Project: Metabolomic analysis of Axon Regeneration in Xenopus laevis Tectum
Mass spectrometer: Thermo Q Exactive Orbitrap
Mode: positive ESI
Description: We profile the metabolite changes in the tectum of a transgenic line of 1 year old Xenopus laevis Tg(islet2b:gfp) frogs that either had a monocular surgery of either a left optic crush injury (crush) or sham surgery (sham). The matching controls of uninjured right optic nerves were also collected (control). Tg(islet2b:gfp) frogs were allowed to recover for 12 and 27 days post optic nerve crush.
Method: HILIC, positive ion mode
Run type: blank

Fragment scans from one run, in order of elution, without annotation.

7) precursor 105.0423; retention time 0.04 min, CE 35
54.9924 27
60.0813 43
61.0847 100
62.0084 28
62.0486 28
62.0640 37
80.9855 32
94.0219 27

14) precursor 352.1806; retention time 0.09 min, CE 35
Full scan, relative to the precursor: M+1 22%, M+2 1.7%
51.0294 6
54.9302 8
60.0153 7
62.0917 8
74.0969 100
81.0616 10
89.8812 10
248.2872 9
266.2828 9
279.0922 80
322.8305 9
324.3240 8
326.7380 9

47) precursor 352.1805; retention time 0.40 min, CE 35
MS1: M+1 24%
74.0717 2
74.0969 98
219.0562 8
279.0922 100

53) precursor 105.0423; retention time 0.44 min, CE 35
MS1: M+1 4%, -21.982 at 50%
52.9920 38
60.0814 66
61.0061 44
61.0847 100
80.1025 47
81.0875 47
94.0687 51

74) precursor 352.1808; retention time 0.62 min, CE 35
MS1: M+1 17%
74.0718 2
74.0969 98
279.0923 100

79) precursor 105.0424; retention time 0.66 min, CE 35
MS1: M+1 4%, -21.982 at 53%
60.0813 44
61.0847 100
67.0996 21
71.0343 30
81.0492 24

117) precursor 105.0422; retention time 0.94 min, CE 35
60.0814 78
61.0847 100
64.0163 26

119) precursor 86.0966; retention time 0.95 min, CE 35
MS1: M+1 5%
56.0501 5
71.0734 69
86.0967 100

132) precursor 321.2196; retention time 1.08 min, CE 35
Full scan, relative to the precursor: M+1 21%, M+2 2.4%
81.0708 3
94.0308 3
104.9150 2
155.9088 2
197.1664 2
219.0563 5
220.0596 3
248.1913 2
280.0958 5
283.3163 3
291.1728 9
305.1887 3
306.1971 3
321.2201 100

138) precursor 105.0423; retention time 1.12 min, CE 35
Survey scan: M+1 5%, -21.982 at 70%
52.9493 32
56.0544 33
60.0813 69
61.0848 100
64.0163 50
80.9076 41
81.0360 35
81.0577 41

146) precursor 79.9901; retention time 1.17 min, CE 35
56.1947 86
57.8728 86
60.4410 97
70.5545 100

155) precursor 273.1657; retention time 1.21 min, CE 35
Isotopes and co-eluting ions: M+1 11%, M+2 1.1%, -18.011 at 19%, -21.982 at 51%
62.0846 6
91.8633 22
93.8908 8
115.9139 7
199.9714 8
273.1662 100

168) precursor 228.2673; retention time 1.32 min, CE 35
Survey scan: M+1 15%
54.9527 37
61.9076 36
78.0783 33
91.8614 88
107.1190 41
159.1277 47
228.2682 100

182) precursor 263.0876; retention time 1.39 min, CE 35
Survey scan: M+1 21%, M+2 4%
62.0336 1
69.9810 1
76.9655 1
80.0874 1
81.0456 1
91.8626 3
101.1238 1
109.0102 1
154.0771 8
185.0415 3
186.0490 11
208.0835 1
248.2866 1
263.0879 100

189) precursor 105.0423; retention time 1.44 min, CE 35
58.0657 8
60.0814 72
61.0847 100
64.0164 23

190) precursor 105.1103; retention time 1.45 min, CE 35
60.0813 5
61.0847 6
64.0162 4
80.9710 4
83.9559 4
93.9476 4
101.0371 4
105.1104 100

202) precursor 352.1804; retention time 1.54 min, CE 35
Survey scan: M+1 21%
62.0594 5
74.0969 100
75.9944 3
91.8619 4
108.9166 4
196.1012 4
201.0457 6
219.0565 19
248.2417 5
279.0923 65

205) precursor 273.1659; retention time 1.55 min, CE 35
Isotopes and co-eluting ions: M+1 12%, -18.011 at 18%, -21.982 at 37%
63.9699 7
196.2168 7
248.1847 7
248.2060 5
273.1663 100

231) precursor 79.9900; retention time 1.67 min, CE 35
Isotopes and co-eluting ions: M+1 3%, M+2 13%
50.6573 68
54.9580 100
55.8485 81
62.0138 93
73.5605 90

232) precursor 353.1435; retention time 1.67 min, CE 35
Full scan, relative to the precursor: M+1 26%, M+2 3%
74.0969 42
75.1002 4
91.0545 30
91.8630 3
94.0207 3
118.0153 3
185.0513 4
219.0561 6
236.7824 3
261.0818 3
279.0920 19
280.0956 21
294.0790 10
353.1440 100

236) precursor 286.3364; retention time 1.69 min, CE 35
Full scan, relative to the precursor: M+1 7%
54.9183 2
57.0706 3
60.0814 10
61.0847 4
91.8619 6
91.8644 2
109.9254 2
134.8665 2
170.1201 2
196.1206 2
281.2572 2
286.3370 100

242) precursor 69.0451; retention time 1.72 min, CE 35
52.8970 2
65.6004 2
66.7194 2
69.0452 100

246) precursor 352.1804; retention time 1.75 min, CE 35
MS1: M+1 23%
62.0402 4
65.0242 3
74.0969 100
91.8619 4
132.9957 3
137.0434 3
191.0758 4
219.0560 8
247.7975 5
248.0279 3
248.2298 4
279.0923 84
324.2788 4
348.3709 4

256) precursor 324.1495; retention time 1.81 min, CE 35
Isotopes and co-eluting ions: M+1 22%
91.8622 6
93.9532 3
93.9831 3
131.0563 3
147.8458 3
149.1897 3
149.8768 3
201.0458 10
219.0563 29
279.0923 100
316.2811 3

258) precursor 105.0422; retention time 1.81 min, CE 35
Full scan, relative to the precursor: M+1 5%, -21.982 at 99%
60.0814 73
61.0847 100
62.0362 11
64.0163 27
89.1092 14

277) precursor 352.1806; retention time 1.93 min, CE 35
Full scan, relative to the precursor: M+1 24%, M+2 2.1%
74.0969 100
91.8617 3
219.0565 4
279.0923 90

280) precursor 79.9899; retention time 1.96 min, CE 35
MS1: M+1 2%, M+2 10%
50.0344 60
50.3511 72
54.7381 72
54.9554 64
60.2210 64
70.4347 100
77.2556 79

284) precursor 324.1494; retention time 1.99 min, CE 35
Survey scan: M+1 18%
54.9946 4
56.9431 4
59.9080 4
91.8636 14
127.8860 5
182.9466 5
203.0099 4
219.0562 16
235.7446 4
236.1556 5
279.0922 100

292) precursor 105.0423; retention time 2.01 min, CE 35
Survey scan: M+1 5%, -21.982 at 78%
54.9637 23
59.9494 20
60.0814 91
61.0847 100
62.0487 24
62.0503 19
64.0162 28
79.8808 26
91.8614 54
91.8641 41
98.1255 23

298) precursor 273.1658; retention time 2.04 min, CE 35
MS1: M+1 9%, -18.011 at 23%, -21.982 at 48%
54.9535 11
69.9164 8
91.8611 11
91.8636 16
94.0103 9
96.8974 9
99.8779 10
105.0594 10
123.9218 8
131.1258 12
131.8693 10
248.1047 12
251.9695 9
273.1664 100

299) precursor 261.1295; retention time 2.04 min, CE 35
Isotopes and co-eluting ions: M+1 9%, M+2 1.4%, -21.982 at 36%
67.9155 9
80.9942 10
203.7721 11
229.7767 11
261.1297 100

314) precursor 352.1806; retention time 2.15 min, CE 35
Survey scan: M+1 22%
58.0076 2
61.9704 2
74.0969 100
91.8603 2
91.8637 4
176.0929 2
201.0453 4
206.2021 2
216.2400 2
219.0565 9
249.3114 2
279.0922 82
287.3468 2
348.8500 2

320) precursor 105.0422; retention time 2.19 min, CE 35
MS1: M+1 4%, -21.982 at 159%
60.0814 84
60.9111 23
61.0847 100
61.9657 21
90.0996 28

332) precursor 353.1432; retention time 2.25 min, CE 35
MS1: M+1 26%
53.9717 20
74.0969 20
91.0545 65
91.8626 64
97.8886 21
110.0906 22
150.9116 22
160.1925 23
195.9515 26
247.9864 30
322.8380 24
323.8783 32
325.7248 26
353.1439 100

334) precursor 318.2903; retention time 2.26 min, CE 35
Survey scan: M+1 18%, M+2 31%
50.9640 17
66.0550 15
93.9764 20
158.8780 21
212.2348 18
280.2440 18
282.3138 100
299.1216 21
318.2913 81

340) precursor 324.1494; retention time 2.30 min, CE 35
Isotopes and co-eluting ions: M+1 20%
61.9246 4
91.8627 9
201.0460 8
219.0564 33
245.9460 3
279.0924 100
318.2129 4

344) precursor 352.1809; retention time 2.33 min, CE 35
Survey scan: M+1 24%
74.0970 100
219.0564 7
279.0925 86

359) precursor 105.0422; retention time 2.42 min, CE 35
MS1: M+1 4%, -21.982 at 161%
60.0814 89
61.0847 100
64.8857 80
81.0856 71

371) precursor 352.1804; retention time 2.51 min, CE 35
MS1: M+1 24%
74.0969 100
201.0457 7
219.0563 29
242.0719 2
279.0923 56

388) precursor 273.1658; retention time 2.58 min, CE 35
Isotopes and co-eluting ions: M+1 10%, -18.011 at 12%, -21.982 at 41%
61.9116 1
70.9992 1
150.0504 1
152.9451 1
158.9793 1
172.9239 1
195.8135 1
196.1372 1
196.2172 1
198.8674 1
247.7882 2
248.2468 1
273.1661 100

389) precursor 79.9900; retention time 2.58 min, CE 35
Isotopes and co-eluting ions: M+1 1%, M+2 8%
51.1525 71
58.2650 81
58.6606 78
62.1051 100
70.5645 97

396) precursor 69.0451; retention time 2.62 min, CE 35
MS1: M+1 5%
54.9617 1
61.9251 1
66.3905 1
67.0343 1
69.0452 100

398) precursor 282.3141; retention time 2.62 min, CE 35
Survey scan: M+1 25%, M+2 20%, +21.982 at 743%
54.9591 1
60.0814 3
76.1095 2
81.0216 2
90.9770 2
91.8629 4
140.8454 2
157.1777 1
158.9240 2
170.7868 2
214.9476 2
248.2486 2
252.7543 2
282.3144 100

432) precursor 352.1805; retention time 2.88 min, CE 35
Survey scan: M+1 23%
74.0969 100
81.0041 2
84.0735 2
201.0462 2
219.0562 9
248.2863 2
256.1430 3
279.0923 73
292.1150 2

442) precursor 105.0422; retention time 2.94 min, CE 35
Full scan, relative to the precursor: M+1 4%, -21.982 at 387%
60.0814 73
61.0784 18
61.0847 100
64.0164 28

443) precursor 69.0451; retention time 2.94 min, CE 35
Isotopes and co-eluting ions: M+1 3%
69.0452 100

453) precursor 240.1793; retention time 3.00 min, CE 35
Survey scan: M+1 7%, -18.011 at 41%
57.0533 40
71.8948 40
89.0600 46
91.8636 83
110.0433 47
164.9784 42
195.1224 100

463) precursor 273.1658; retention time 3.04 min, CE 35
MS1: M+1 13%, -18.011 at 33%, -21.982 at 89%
158.1776 1
248.0318 1
248.8001 1
253.2193 1
273.1662 100

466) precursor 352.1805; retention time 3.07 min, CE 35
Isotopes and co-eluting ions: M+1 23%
74.0969 100
201.0456 7
219.0563 24
279.0923 57

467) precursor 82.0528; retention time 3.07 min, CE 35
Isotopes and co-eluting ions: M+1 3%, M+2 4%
50.7870 75
62.1265 83
64.9648 92
66.3290 86
70.5979 100
80.4115 94

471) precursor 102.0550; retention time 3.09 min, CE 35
55.0308 8
58.0658 100
59.0736 94
60.9074 8
61.0290 34
68.9243 6
72.0813 19
74.0969 75
87.0682 55
93.9377 8
94.0059 8

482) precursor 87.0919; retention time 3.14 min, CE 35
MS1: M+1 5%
55.0509 4
70.0656 29
72.0768 5
73.9475 3
87.0919 100

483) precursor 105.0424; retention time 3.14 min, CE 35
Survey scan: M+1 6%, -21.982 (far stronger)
61.0847 78
64.0163 100
64.0187 63
90.8965 38
93.9593 30

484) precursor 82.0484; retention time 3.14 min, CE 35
51.9506 16
53.0028 17
53.9981 79
54.0345 52
54.9952 17
55.0014 75
55.0026 17
55.0378 100
59.0498 21
66.0978 15
67.0295 25
77.8988 16
82.0484 98

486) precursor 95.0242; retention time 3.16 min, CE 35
53.9981 10
54.0345 100

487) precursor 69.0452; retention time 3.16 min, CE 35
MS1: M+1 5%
69.0452 100

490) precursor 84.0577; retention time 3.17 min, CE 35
59.0498 100
69.0234 68

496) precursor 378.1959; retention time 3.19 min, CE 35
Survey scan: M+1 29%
83.0857 3
100.1121 15
201.0453 8
219.0562 28
279.0922 100

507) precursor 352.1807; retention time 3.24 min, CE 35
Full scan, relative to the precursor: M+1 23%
74.0969 100
219.0564 5
279.0922 92

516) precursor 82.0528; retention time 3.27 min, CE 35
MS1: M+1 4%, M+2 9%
53.9981 46
54.0345 50
55.0014 58
55.0379 84
56.0137 14
61.0289 15
61.0853 14
67.0295 14
82.0530 100

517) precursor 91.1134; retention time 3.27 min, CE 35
50.0157 8
53.0028 5
60.0680 7
69.9200 5
73.0845 17
74.0871 100
81.0592 7
91.1135 63

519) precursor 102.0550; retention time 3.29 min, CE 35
58.0658 100
59.0736 96
60.0450 6
60.0814 17
61.0290 56
72.0449 5
72.0813 14
74.0969 40
87.0682 100

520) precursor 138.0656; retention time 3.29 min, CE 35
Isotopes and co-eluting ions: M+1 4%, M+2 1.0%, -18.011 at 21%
56.0136 15
71.9984 9
75.0863 9
81.0627 11
91.1134 100
91.8626 9
97.0762 33
124.9323 9

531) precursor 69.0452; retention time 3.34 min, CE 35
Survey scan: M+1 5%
69.0453 100

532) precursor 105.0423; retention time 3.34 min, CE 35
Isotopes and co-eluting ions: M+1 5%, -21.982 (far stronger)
54.9541 14
60.0814 100
61.0848 86
64.0163 50
64.0187 36
65.0423 11
68.0474 13
81.0362 15
91.8626 17
105.0449 24

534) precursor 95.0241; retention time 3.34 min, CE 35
53.9981 14
54.0345 100
67.0296 2

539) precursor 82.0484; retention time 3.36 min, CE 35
53.9981 66
54.0344 51
55.0014 56
55.0379 100
59.0497 20
67.0296 17
67.0422 16
82.0484 70

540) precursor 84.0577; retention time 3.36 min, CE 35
59.0497 100
74.9552 68
80.9867 89

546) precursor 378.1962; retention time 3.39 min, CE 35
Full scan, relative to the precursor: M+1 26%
91.8633 3
100.1122 11
201.0458 4
219.0562 10
279.0924 100

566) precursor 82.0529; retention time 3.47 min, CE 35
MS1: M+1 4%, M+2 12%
53.9981 50
54.0345 63
54.0357 15
55.0014 59
55.0378 72
55.0390 16
67.0296 22
67.0420 12
80.0499 24
82.0530 100

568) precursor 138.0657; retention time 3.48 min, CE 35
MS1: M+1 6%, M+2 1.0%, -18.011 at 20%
50.0467 7
52.0741 6
54.9591 10
56.0137 11
71.0177 9
91.1135 100
91.8626 22
97.0401 11
97.0763 33

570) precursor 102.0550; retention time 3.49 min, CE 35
58.0658 69
59.0736 61
60.0450 6
60.0814 16
61.0290 44
72.0449 5
72.0813 9
74.0969 33
87.0682 100

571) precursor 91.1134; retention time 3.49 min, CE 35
50.0158 9
53.0029 9
55.0411 4
60.0680 13
62.0204 5
68.9708 4
73.0847 13
74.0871 100
80.8971 5
91.1135 86

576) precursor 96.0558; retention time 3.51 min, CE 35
53.9981 4
54.0345 64
54.9690 3
55.0015 6
55.0315 16
55.0379 100
57.9149 2
62.0412 2
71.1013 2

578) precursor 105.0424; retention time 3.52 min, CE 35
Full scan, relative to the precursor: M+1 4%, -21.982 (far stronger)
52.8977 22
60.0815 69
61.0847 100
64.0163 81
64.0187 37
69.9150 22
75.0545 23
80.9987 26

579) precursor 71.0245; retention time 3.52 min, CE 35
53.9820 77
54.4771 100
54.5308 93
54.5936 74
56.0501 90

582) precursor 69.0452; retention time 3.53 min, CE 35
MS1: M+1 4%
69.0453 100

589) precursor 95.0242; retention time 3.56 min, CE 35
53.9981 12
54.0345 100

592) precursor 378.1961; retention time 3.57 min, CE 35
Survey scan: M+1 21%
91.8616 3
100.1121 13
219.0562 10
279.0923 100

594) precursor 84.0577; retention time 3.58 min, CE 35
52.9713 28
57.9633 29
59.0498 38
67.0547 33
74.9380 34
80.8922 42
84.0577 100

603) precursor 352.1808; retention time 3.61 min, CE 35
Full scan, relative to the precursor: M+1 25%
74.0969 100
91.8619 3
201.0456 2
219.0562 11
279.0924 85

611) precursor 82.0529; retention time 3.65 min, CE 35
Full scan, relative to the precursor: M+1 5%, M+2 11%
53.9981 48
54.0345 55
55.0014 25
55.0378 48
55.0391 13
62.0273 12
65.0393 16
67.0297 16
67.0422 62
67.9745 13
80.0498 18
82.0529 100

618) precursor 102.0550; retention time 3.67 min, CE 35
57.0453 2
57.0705 2
58.0658 30
59.0736 12
60.0450 6
60.0814 10
61.0290 35
72.0449 5
72.0813 5
74.0969 30
84.0810 2
87.0682 100

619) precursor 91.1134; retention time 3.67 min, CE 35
50.0159 6
56.0129 4
60.0680 14
73.0846 13
74.0871 100
91.1135 97

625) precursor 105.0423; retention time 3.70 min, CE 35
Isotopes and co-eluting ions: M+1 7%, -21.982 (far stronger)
54.0442 19
54.9634 21
60.0814 53
61.0847 46
61.8882 21
62.9307 22
64.0163 100
64.0188 64
83.8706 22

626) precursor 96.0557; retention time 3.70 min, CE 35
53.9981 8
54.0345 54
55.0014 3
55.0378 100
76.0495 2

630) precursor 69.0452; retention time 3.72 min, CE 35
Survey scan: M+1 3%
69.0452 100

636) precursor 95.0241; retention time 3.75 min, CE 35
53.9981 13
54.0345 100

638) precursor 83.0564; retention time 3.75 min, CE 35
50.0800 49
51.6643 55
51.8637 60
54.4546 54
59.0498 100
75.2121 62
79.7844 68

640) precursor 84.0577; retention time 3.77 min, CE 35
53.0029 71
59.0498 71
61.0289 100
65.9571 52

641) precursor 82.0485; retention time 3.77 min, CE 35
53.9348 12
53.9981 44
54.0345 46
54.9951 15
55.0014 70
55.0378 66
55.0549 20
59.0498 16
65.0391 38
67.0295 23
67.0422 100
82.0485 92
